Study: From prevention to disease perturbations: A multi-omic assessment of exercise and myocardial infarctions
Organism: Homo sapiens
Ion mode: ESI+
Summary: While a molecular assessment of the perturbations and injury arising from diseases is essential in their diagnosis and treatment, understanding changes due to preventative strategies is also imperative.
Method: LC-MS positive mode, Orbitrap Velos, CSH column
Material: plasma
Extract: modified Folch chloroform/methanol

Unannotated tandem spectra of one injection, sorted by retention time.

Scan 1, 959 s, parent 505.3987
329.2484 10.5
420.0944 9.1
420.8451 11.1
422.9498 8.0
444.5044 13.6
445.3850 10.1
447.2200 21.7
448.0339 8.1
469.1463 11.6
472.8897 8.0
487.3015 56.3
488.2919 19.8
496.8129 100.0
497.4189 7.9

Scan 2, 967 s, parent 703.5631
184.0892 100.0
184.9318 21.8
185.9844 3.6
684.5198 12.5
685.5068 4.6

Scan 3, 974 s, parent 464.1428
134.0520 2.8
147.0659 10.7
149.0447 14.4
196.1172 2.8
219.2546 2.9
227.0411 2.8
236.2372 10.3
341.0172 16.9
342.0178 14.9
343.0149 100.0
359.0303 5.8
360.0309 6.6
361.0255 41.1
431.0858 26.6

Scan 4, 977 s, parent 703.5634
184.0347 100.0
185.0175 20.7
186.0222 2.8
684.5401 11.9
685.5127 4.6

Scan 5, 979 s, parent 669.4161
367.3800 1.0
484.3690 1.0
544.8303 1.8
545.5399 2.8
609.4440 2.1
611.3605 100.0
612.2741 1.3
617.4918 2.5
624.5099 1.1
651.5751 5.0
652.5291 3.8
659.0151 2.7

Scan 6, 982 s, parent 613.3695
443.1804 1.3
444.1803 10.2
445.1835 11.2
499.2366 5.9
500.2429 44.4
501.2456 100.0
556.3030 4.2
557.3086 21.7
613.3718 1.8

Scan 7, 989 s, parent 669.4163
260.8222 5.3
271.1107 7.7
393.6853 6.6
451.2628 7.2
489.2688 7.9
502.8373 6.5
544.6014 7.8
587.2031 9.4
599.9230 5.3
609.5433 11.7
611.3763 100.0
633.5779 14.0
639.6861 13.7
651.5037 34.6

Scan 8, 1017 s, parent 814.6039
95.0846 1.4
143.9617 1.1
146.9815 39.6
166.9373 1.1
184.0730 18.7
412.6905 1.1
427.2240 2.8
450.4928 1.1
475.9839 1.2
513.2323 3.8
609.4857 20.6
631.4681 100.0
755.4594 11.6
796.5825 2.1

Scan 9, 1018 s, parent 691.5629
124.9998 1.9
184.0733 100.0
185.0768 26.8
186.0776 11.0

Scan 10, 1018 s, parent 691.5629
184.0510 100.0
184.9769 19.7
186.0217 2.6
566.5079 2.3
567.5363 1.0
672.5337 12.2
673.5409 3.6

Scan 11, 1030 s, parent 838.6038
184.1732 2.3
476.4448 1.8
478.3513 4.0
502.4682 3.1
524.3846 6.0
653.6768 3.9
655.4930 4.5
769.0079 1.5
778.6765 16.4
779.5338 12.7
780.6384 100.0
791.7121 1.4
802.7189 9.7
803.6702 6.4

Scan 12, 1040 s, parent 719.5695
184.0514 100.0
185.0017 1.2
595.5346 31.5
701.6130 18.9

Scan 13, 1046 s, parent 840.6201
479.2398 1.5
502.3684 12.1
526.1767 1.8
560.3882 1.5
657.6201 7.1
742.4648 2.1
778.5437 6.0
779.5757 1.8
780.7589 7.2
781.5098 10.8
782.5562 100.0
804.4818 11.2
805.5586 4.8
806.7003 3.6

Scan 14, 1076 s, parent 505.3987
220.8901 13.6
283.1045 10.5
355.1976 8.5
433.4691 13.9
445.2844 8.5
446.1903 8.1
447.3560 13.3
451.4564 32.7
469.5378 13.7
470.4280 8.4
486.4974 9.6
487.4495 42.1
488.3366 13.6
496.9834 100.0

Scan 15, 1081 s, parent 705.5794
184.0762 100.0
185.0666 20.0
186.0855 2.4
686.6034 12.9
687.5886 2.9

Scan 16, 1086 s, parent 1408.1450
98.9840 3.4
104.1068 1.8
124.9998 10.2
184.0732 100.0
185.0767 10.5
186.0774 2.3

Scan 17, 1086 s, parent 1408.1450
367.1895 1.1
685.6314 3.2
686.6266 3.4
703.7704 100.0
704.5566 93.9
705.4360 21.9
706.4679 5.0
717.6245 3.7
718.6079 3.9
807.7463 1.1
886.7994 57.2
887.6537 63.7
888.5469 19.0
889.5438 5.1

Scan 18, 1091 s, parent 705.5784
184.0806 100.0
184.9931 19.0
185.9997 2.5
686.5442 13.0
687.5234 3.5

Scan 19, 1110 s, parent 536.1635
147.0657 22.2
149.0448 37.5
167.0554 3.0
221.0845 13.3
223.0637 8.3
225.0430 3.6
239.0949 2.7
281.0511 100.0
299.0618 41.6
326.9660 18.3
341.0178 15.0
344.9765 14.4
359.0285 6.3
415.0368 28.7

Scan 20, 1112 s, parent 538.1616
281.0425 8.9
282.0540 5.3
283.0331 10.9
299.0216 2.4
301.0432 2.6
504.2903 5.5
505.1021 40.8
520.2616 16.2
521.1295 100.0
521.9479 1.3

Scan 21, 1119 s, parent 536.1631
147.0655 21.2
149.0446 35.2
167.0551 2.4
221.0841 11.6
223.0634 7.1
225.0430 2.8
281.0508 100.0
299.0614 40.8
326.9656 16.3
341.0172 15.0
344.9762 12.2
355.0695 2.6
359.0283 6.4
415.0363 33.9

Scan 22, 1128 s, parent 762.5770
124.9997 3.6
127.0040 1.1
184.0732 100.0
185.0767 38.2
186.0775 37.3
187.0811 8.0

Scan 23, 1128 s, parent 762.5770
184.0394 100.0
185.0434 45.3
186.0333 42.6
187.0694 8.2
188.0234 1.5
498.4323 1.2

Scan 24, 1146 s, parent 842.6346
146.9816 38.0
150.8291 2.1
184.0731 84.6
327.0296 2.3
473.4975 2.1
513.2318 3.8
526.8275 2.2
549.6717 2.0
637.5187 19.5
656.6368 2.1
659.5001 100.0
673.2163 1.9
748.9330 2.1
783.4894 12.7

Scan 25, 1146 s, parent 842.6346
184.0806 2.1
502.3381 1.4
659.5642 12.2
783.5164 100.0
784.6074 19.4

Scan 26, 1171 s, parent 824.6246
184.1332 10.8
184.9583 2.7
529.4752 2.8
544.4262 3.2
625.6804 2.6
641.5503 2.8
683.8810 3.6
696.3244 3.0
764.6000 12.1
765.5600 100.0
766.6147 70.6
788.3113 3.9
794.4991 2.6
824.6276 15.3

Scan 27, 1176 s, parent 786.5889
184.0115 100.0
185.0520 24.5
186.0547 10.3
367.1985 1.6
743.5242 5.6

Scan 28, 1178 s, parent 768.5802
184.0136 100.0
185.0062 17.3
186.0552 3.0
480.3632 1.4
481.4445 1.6
526.3240 3.8
527.3105 7.5
528.3271 2.0
585.5390 2.1
587.6317 1.2
643.6165 1.1
708.5963 2.8
709.4666 11.8

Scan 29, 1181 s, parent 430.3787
152.0833 0.8
164.0833 25.0
165.0910 41.8
166.0934 0.9
177.0910 0.8
205.1223 8.1
387.3254 1.1
430.3799 100.0

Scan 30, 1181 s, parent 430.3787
136.1610 4.7
163.1395 6.9
164.0790 52.4
165.0722 100.0
166.0741 10.0
177.1419 4.1
191.1741 3.6
205.1246 56.4
219.1584 5.7
387.3383 14.8
401.3393 8.8
402.4869 4.2
411.3842 10.5
412.3600 6.2
